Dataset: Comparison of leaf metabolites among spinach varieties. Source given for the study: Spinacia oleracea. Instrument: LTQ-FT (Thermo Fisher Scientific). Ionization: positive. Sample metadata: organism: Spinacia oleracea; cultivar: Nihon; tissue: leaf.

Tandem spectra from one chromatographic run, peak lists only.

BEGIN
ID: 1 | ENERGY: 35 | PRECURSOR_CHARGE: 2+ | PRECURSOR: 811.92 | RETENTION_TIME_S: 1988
(737.46,100)
(680.96,48)
(736.63,34)
(680.15,20)
(1166.49,15)
(788.74,14)
(794.11,12)
(723.39,12)
(1165.49,10)
(666.21,8)
(666.87,8)
(1223.55,7)
(728.48,6)
(722.71,5)
(1067.46,5)
(1167.54,4)
(1164.49,4)
(789.51,4)
(1066.43,3)
(1222.59,3)
(996.46,3)
(780.22,3)
(1065.65,2)
(995.35,2)
(1068.35,2)
(781.28,2)
(795.11,2)
END

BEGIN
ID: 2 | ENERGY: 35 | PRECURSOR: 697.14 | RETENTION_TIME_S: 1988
(345.06,100)
(330.14,16)
(260.09,10)
(352.97,9)
(516.37,4)
(262.35,2)
(271.18,2)
(334.97,2)
END

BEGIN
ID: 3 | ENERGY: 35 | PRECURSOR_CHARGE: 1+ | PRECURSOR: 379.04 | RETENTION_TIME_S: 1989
(310.96,100)
(310.00,28)
END

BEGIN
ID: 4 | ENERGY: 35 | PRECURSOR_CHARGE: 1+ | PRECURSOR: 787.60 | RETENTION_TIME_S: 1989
(504.53,100)
(736.65,89)
(769.92,86)
(706.38,70)
(545.13,58)
(523.00,48)
(361.24,45)
(778.86,42)
(505.51,37)
(464.52,37)
(743.16,37)
(689.23,36)
(675.06,33)
(522.19,31)
(745.57,29)
(755.21,25)
(715.34,25)
(537.33,24)
(609.07,24)
(668.93,23)
(648.43,18)
(656.26,18)
(236.95,14)
(360.05,14)
(627.96,12)
(439.23,9)
(258.22,8)
(394.38,6)
END

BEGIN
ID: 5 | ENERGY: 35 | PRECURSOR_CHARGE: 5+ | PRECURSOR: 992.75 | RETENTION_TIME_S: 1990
(1104.78,100)
(1107.39,77)
(1048.24,72)
(1274.19,63)
(764.55,62)
(944.83,61)
(821.15,58)
(700.47,56)
(949.29,52)
(1376.48,48)
(1105.66,44)
(935.29,42)
(1144.93,42)
(1064.71,41)
(1189.04,40)
(1236.10,39)
(892.66,38)
(1377.40,32)
(912.34,26)
(1207.77,24)
(917.91,23)
(1187.61,20)
(1207.02,19)
(699.06,18)
(765.34,17)
(1065.58,17)
(755.97,16)
(1049.11,16)
END

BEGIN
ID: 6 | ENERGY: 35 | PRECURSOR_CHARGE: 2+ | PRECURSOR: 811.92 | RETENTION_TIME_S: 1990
(737.51,100)
(736.75,39)
(680.99,32)
(680.28,25)
(788.89,21)
(1165.72,14)
(1166.56,12)
(794.04,10)
(723.24,10)
(666.82,8)
(1223.55,7)
(1066.50,5)
(723.95,5)
(666.12,5)
(728.74,5)
(1164.48,4)
(1067.54,4)
(722.60,4)
(996.37,4)
(681.94,3)
(308.29,3)
(1224.56,3)
(1222.50,3)
(1167.47,3)
(994.61,2)
(995.46,2)
(727.92,2)
END

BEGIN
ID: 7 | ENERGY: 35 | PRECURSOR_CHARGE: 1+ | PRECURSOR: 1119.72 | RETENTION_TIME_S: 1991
(972.32,100)
(682.99,68)
(571.96,65)
(1101.25,64)
(943.23,49)
(957.07,46)
(596.56,45)
(474.32,43)
(583.46,29)
END

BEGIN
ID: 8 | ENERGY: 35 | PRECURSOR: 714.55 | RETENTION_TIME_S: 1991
(697.51,100)
(551.95,88)
(670.51,73)
(696.24,53)
(642.37,33)
(361.07,29)
(557.31,24)
(669.39,23)
(610.31,22)
(339.04,21)
(654.16,20)
(361.98,20)
(585.06,20)
(622.41,20)
(540.47,18)
(597.36,18)
(345.01,18)
(439.50,17)
(353.15,16)
(233.25,15)
(591.42,14)
(499.62,13)
(359.05,12)
(652.39,11)
(262.29,11)
(346.07,5)
(481.08,4)
(553.92,4)
END

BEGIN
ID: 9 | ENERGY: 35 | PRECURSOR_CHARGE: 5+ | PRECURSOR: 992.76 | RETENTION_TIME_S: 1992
(1104.84,100)
(1048.27,67)
(1273.92,52)
(1107.37,49)
(949.29,40)
(1065.20,38)
(764.69,36)
(700.69,35)
(1105.59,29)
(1376.49,28)
(699.75,28)
(918.16,27)
(820.95,24)
(1377.21,24)
(1188.43,23)
(821.83,22)
(1049.10,21)
(934.70,21)
(911.76,20)
(1064.44,20)
(944.61,20)
(1235.86,19)
(1236.58,19)
(666.03,18)
(878.08,18)
(1144.53,17)
(1274.83,16)
(1114.12,16)
END

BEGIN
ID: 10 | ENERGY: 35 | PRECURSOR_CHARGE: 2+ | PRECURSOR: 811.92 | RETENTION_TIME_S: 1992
(737.50,100)
(736.79,61)
(680.31,43)
(681.06,39)
(788.98,29)
(1166.54,23)
(666.58,21)
(794.06,17)
(723.54,16)
(1165.53,16)
(1164.67,8)
(728.68,8)
(1223.45,8)
(722.67,7)
(1067.42,7)
(1066.46,7)
(667.49,6)
(1222.46,5)
(802.61,5)
(995.40,5)
(738.43,4)
(1167.59,4)
(1065.50,3)
(996.45,3)
(672.19,3)
(794.93,3)
(1221.47,3)
(727.71,3)
END

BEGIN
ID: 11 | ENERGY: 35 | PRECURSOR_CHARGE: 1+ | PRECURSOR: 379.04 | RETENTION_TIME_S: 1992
(310.97,100)
(310.01,32)
END

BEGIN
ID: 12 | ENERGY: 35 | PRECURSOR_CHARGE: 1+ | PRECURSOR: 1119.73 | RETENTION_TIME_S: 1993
(928.77,100)
(777.18,86)
(972.37,78)
(1091.48,73)
(957.77,71)
(1073.16,60)
(650.39,47)
(373.05,41)
(938.58,33)
(810.28,26)
END

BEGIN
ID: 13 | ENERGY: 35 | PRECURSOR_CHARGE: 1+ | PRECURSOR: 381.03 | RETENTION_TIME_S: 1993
(312.91,100)
(311.92,32)
END

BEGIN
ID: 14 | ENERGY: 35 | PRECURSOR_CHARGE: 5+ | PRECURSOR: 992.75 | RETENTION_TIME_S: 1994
(1104.80,100)
(1048.35,93)
(1273.96,65)
(1236.00,52)
(1144.99,47)
(1376.37,39)
(1114.15,36)
(1105.53,31)
(764.62,30)
(934.49,28)
(1245.34,26)
(1111.76,25)
(1207.82,24)
(1207.17,23)
(1576.34,22)
(1367.10,22)
(1107.14,21)
(944.75,20)
(1182.84,20)
(836.26,20)
(938.36,19)
(892.45,19)
(765.29,18)
(935.40,18)
(912.11,18)
(700.36,17)
(684.54,17)
(926.54,15)
END

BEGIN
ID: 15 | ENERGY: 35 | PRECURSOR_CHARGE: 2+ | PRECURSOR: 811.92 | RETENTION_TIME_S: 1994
(737.50,100)
(680.63,55)
(736.81,48)
(788.78,20)
(1166.56,14)
(723.32,14)
(1165.56,12)
(794.14,10)
(666.97,10)
(681.44,9)
(666.19,8)
(1223.51,8)
(1164.52,7)
(1066.51,6)
(1067.53,6)
(679.79,6)
(728.58,5)
(789.45,5)
(1222.47,5)
(722.70,4)
(1167.59,3)
(723.97,3)
(996.43,3)
(1065.50,3)
(1221.68,3)
(994.63,3)
(308.10,3)
(738.50,2)
END

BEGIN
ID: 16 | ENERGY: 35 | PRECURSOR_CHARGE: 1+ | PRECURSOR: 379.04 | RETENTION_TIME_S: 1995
(310.92,100)
(309.93,33)
END

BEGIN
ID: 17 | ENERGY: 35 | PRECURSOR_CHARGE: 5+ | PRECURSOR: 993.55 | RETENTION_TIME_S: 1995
(1104.94,100)
(1105.76,80)
(1108.04,73)
(764.66,65)
(1376.82,61)
(1048.34,54)
(1274.05,51)
(1107.36,50)
(949.25,50)
(1049.18,49)
(821.59,46)
(1065.65,43)
(820.91,41)
(1274.78,39)
(918.36,38)
(944.91,36)
(1236.75,34)
(1207.68,33)
(765.65,32)
(1377.66,32)
(701.12,31)
(755.96,29)
(950.19,29)
(1183.10,28)
(911.96,26)
(945.62,25)
(1189.41,25)
(892.81,25)
END

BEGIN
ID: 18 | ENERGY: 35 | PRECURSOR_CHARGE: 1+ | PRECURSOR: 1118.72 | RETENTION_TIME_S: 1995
(1033.22,100)
(944.90,55)
(1099.60,37)
(799.23,25)
END

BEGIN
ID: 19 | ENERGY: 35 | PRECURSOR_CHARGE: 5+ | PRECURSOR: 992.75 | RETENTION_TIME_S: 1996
(944.46,100)
(1114.69,65)
(1064.66,65)
(1376.48,57)
(1188.73,57)
(1048.33,55)
(1107.29,54)
(1104.68,50)
(1049.06,46)
(945.20,42)
(1274.31,41)
(911.42,39)
(830.76,32)
(949.18,30)
(1182.59,29)
(755.33,28)
(892.54,27)
(1377.56,25)
(1235.90,24)
(765.02,23)
(820.85,22)
(756.49,22)
(1024.00,21)
(917.77,20)
(1207.93,19)
(950.06,19)
(1189.91,19)
(700.47,18)
END

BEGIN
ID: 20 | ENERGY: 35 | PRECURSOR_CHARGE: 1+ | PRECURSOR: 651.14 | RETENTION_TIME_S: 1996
(329.05,100)
(314.17,12)
(323.06,2)
END

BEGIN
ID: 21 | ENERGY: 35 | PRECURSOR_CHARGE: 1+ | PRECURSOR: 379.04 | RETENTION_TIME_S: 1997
(310.94,100)
(309.96,30)
END

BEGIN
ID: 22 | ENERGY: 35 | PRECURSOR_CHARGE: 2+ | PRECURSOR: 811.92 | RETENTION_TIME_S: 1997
(737.15,100)
(680.56,54)
(788.94,23)
(723.33,22)
(737.94,17)
(1166.56,13)
(1165.58,12)
(666.82,11)
(681.34,9)
(794.44,7)
(666.16,7)
(1066.44,6)
(793.76,5)
(1164.51,5)
(1223.55,5)
(1067.54,4)
(1222.58,4)
(728.18,3)
(995.47,3)
(728.95,3)
(802.19,3)
(994.58,3)
(1167.51,3)
(308.27,2)
(1065.39,2)
(996.53,2)
END

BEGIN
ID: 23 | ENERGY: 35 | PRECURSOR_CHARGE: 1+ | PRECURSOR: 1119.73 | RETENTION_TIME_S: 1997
(453.21,100)
(724.42,84)
(648.40,80)
(1101.57,73)
(828.60,54)
END

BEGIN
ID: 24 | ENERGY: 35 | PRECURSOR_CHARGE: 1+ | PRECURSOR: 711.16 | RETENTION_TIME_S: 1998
(359.10,100)
(344.14,12)
(353.10,8)
(260.08,5)
END

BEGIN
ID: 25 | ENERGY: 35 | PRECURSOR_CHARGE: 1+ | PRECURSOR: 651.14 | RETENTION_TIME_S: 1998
(329.08,100)
(314.11,12)
(323.20,2)
END

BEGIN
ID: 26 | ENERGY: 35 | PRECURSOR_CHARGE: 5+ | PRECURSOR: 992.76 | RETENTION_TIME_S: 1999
(1104.97,100)
(944.90,99)
(764.43,66)
(1048.49,62)
(949.68,55)
(1107.45,46)
(1376.71,41)
(1145.03,38)
(1236.05,38)
(700.31,34)
(831.17,30)
(1064.74,29)
(934.35,27)
(949.03,26)
(1274.34,26)
(1399.99,23)
(1237.05,21)
(1189.18,21)
(755.94,18)
(945.52,16)
(878.18,14)
(820.82,13)
(1105.70,13)
(1139.82,12)
(849.47,12)
(892.80,12)
(1368.24,11)
(1491.86,11)
END

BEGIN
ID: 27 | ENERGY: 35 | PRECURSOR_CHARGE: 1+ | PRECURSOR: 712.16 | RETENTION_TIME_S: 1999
(360.06,100)
(359.08,86)
(344.07,12)
(345.07,12)
(353.06,9)
(354.07,7)
(260.11,5)
(261.18,3)
END

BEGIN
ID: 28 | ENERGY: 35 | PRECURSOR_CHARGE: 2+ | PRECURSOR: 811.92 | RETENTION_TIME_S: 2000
(737.16,100)
(680.90,41)
(680.14,21)
(788.88,21)
(737.95,20)
(1166.51,15)
(666.90,13)
(1165.53,9)
(722.86,8)
(666.15,8)
(723.65,8)
(728.52,8)
(1066.48,8)
(1223.54,7)
(1067.44,6)
(794.44,6)
(1164.52,4)
(793.74,4)
(789.66,4)
(1167.53,3)
(671.79,3)
(995.50,3)
(1222.58,3)
(308.25,3)
(611.90,3)
(1221.57,2)
(1224.70,2)
(996.38,2)
END

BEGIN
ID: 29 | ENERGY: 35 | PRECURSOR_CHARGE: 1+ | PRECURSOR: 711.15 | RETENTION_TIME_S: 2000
(359.08,100)
(344.17,11)
(353.01,8)
(260.13,4)
END

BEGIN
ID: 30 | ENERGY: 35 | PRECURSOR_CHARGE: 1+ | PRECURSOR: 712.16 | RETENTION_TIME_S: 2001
(360.11,100)
(359.07,94)
(344.06,12)
(345.06,11)
(353.05,8)
(354.13,7)
(260.07,4)
(261.17,3)
END

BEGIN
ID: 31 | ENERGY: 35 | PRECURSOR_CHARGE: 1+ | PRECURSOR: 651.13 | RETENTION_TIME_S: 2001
(329.11,100)
(314.08,11)
(323.08,3)
END

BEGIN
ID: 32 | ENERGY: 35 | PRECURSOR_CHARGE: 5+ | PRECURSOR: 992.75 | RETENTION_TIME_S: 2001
(1104.78,100)
(1273.90,65)
(1107.04,49)
(935.04,44)
(1048.57,44)
(948.93,35)
(944.90,32)
(1376.49,31)
(737.09,30)
(700.81,29)
(1245.33,29)
(1114.67,28)
(666.15,28)
(764.52,27)
(1188.67,26)
(918.34,26)
(1236.40,25)
(1207.54,25)
(1064.61,23)
(1105.63,22)
(911.99,22)
(1139.73,19)
(822.09,17)
(1192.14,17)
(1056.84,15)
(1187.38,15)
(1069.24,15)
(1235.68,15)
END

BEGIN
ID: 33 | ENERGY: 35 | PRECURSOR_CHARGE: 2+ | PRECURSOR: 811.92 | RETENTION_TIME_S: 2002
(737.44,100)
(680.88,49)
(736.65,33)
(680.14,24)
(788.84,19)
(1166.55,14)
(723.40,11)
(794.04,10)
(1165.51,10)
(666.93,9)
(722.64,7)
(666.10,6)
(1223.60,6)
(1164.42,6)
(1067.50,5)
(789.49,5)
(1066.49,4)
(1222.66,4)
(729.00,4)
(1065.49,4)
(738.49,3)
(308.23,3)
(728.18,3)
(996.50,2)
(1167.55,2)
(1221.73,2)
(714.65,2)
END

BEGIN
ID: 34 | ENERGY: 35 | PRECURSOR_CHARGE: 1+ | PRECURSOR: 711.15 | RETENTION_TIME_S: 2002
(359.10,100)
(344.20,13)
(353.05,9)
(260.04,5)
(329.19,2)
END

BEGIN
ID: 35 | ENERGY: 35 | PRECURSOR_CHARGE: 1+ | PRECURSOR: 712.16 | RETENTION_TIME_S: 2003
(359.18,100)
(360.12,90)
(344.06,13)
(345.06,10)
(354.13,8)
(353.05,8)
(260.17,4)
(261.19,4)
(329.19,2)
(330.23,2)
END

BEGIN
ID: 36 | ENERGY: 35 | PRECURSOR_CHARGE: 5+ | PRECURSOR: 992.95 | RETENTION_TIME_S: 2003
(1104.98,100)
(1107.00,73)
(1048.07,52)
(764.78,49)
(1207.44,46)
(902.60,42)
(935.07,34)
(1048.87,34)
(1376.48,32)
(949.58,28)
(1292.52,27)
(1235.63,24)
(918.66,21)
(1064.18,21)
(830.56,20)
(942.48,20)
(1188.99,20)
(944.20,19)
(1111.80,18)
(973.29,18)
(944.98,18)
(737.01,16)
(938.64,15)
(700.37,15)
(836.72,15)
(821.37,14)
(1144.47,14)
(805.40,14)
END

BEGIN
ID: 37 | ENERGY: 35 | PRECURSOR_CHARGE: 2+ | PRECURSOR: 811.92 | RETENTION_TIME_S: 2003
(737.25,100)
(680.62,72)
(737.93,45)
(788.99,33)
(736.49,25)
(1166.51,22)
(793.98,20)
(666.90,19)
(1165.56,14)
(723.52,14)
(681.34,13)
(666.20,11)
(1223.56,11)
(679.85,9)
(722.69,8)
(728.50,8)
(1066.40,8)
(1067.53,6)
(1222.53,6)
(1164.55,5)
(996.45,5)
(1167.49,4)
(802.48,4)
(789.83,3)
(308.22,3)
(1065.35,3)
(1221.51,3)
(995.27,3)
END

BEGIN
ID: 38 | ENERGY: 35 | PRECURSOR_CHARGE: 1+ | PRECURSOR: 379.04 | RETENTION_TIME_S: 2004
(310.96,100)
(310.00,30)
END

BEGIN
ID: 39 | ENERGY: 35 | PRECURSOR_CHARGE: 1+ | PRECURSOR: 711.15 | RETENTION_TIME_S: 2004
(359.11,100)
(344.07,12)
(353.07,9)
(260.06,4)
(329.24,3)
END

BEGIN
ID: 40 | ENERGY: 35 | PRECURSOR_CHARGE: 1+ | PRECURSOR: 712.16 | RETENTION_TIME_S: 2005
(360.10,100)
(359.09,82)
(344.01,12)
(345.03,11)
(353.09,10)
(354.11,6)
(260.12,5)
(330.26,3)
(329.07,3)
(261.16,2)
END

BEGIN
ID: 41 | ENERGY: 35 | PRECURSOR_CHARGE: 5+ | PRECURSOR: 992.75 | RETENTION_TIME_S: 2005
(1104.81,100)
(1048.01,73)
(1207.33,58)
(1274.06,48)
(821.12,38)
(1105.64,37)
(764.55,36)
(934.61,36)
(1114.30,35)
(756.10,34)
(830.88,33)
(1107.50,32)
(944.46,31)
(945.22,31)
(1048.78,29)
(1064.62,28)
(1154.79,27)
(1376.49,26)
(1055.93,26)
(911.91,26)
(1188.92,26)
(1208.46,24)
(913.03,23)
(1144.83,22)
(830.19,20)
(905.41,18)
(1367.65,17)
(559.60,17)
END

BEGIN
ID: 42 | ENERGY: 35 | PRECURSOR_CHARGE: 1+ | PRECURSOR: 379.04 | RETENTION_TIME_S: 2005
(310.99,100)
(310.00,32)
END

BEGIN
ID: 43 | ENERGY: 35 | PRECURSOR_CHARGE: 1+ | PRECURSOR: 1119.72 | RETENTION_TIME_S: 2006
(1087.56,100)
(1119.84,74)
(796.82,49)
(1038.58,38)
(1084.09,29)
(357.08,20)
END

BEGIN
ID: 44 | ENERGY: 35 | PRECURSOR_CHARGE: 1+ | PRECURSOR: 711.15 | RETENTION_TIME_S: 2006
(359.10,100)
(344.05,11)
(352.98,9)
(329.17,4)
(260.06,4)
END

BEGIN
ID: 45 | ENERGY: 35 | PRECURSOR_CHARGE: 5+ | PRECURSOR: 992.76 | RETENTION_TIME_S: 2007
(1104.89,100)
(1048.35,74)
(1107.36,55)
(944.68,44)
(1064.75,43)
(764.62,42)
(820.84,36)
(949.10,34)
(1105.75,33)
(1377.08,30)
(1274.05,29)
(700.22,28)
(934.34,28)
(918.26,27)
(1274.67,26)
(1235.86,24)
(1189.09,23)
(755.91,22)
(1065.58,20)
(878.06,20)
(849.84,17)
(911.70,17)
(893.23,17)
(701.04,15)
(892.49,15)
(1114.84,14)
(1236.62,14)
(1144.97,14)
END

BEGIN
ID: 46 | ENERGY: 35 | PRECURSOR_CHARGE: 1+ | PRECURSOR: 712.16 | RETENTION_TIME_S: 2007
(360.13,100)
(359.12,99)
(344.12,13)
(345.08,11)
(353.00,10)
(354.01,7)
(260.07,5)
(330.14,4)
(329.13,4)
(261.10,3)
END

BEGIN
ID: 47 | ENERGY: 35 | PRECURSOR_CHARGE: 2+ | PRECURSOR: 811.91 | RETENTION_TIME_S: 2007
(737.45,100)
(681.03,33)
(680.32,30)
(736.65,30)
(788.76,16)
(1166.56,14)
(666.69,13)
(794.04,10)
(1165.56,10)
(723.62,9)
(1223.54,7)
(728.56,6)
(722.87,6)
(1164.64,6)
(1066.48,6)
(789.46,5)
(1222.52,5)
(1067.51,5)
(667.40,4)
(665.73,3)
(672.01,3)
(308.28,3)
(996.47,2)
(1065.43,2)
(1167.52,2)
END

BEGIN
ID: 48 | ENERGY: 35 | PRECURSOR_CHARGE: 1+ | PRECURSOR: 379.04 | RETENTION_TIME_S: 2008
(310.96,100)
(310.05,41)
END

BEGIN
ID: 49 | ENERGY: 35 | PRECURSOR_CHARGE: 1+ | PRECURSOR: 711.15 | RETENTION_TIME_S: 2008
(359.09,100)
(343.98,13)
(353.06,8)
(329.10,4)
(260.11,4)
END

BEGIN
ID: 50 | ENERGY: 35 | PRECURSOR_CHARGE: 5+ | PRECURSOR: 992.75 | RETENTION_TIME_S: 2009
(1104.92,100)
(1048.50,80)
(700.53,50)
(1187.98,44)
(764.59,44)
(1274.11,40)
(1064.69,40)
(1376.71,39)
(948.92,37)
(821.09,37)
(1189.35,36)
(1107.64,35)
(736.78,31)
(1144.97,28)
(755.81,26)
(945.07,25)
(1236.00,24)
(918.27,22)
(793.11,20)
(892.66,19)
(949.74,19)
(830.84,18)
(912.08,18)
(934.44,17)
(1377.74,17)
(1367.47,16)
(1275.06,15)
(1236.96,15)
END

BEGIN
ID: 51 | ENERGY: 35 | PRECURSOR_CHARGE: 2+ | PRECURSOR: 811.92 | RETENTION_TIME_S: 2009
(737.43,100)
(680.98,42)
(680.29,30)
(736.65,29)
(788.78,16)
(723.27,15)
(1166.47,13)
(666.92,13)
(1165.50,11)
(794.09,9)
(1223.46,8)
(789.54,7)
(728.32,7)
(1164.51,5)
(1067.37,5)
(1066.46,5)
(666.07,5)
(1222.52,4)
(1167.55,3)
(995.43,3)
(1065.47,3)
(802.77,3)
(682.06,3)
(724.12,3)
(308.20,2)
(994.57,2)
(738.40,2)
(1224.54,2)
END
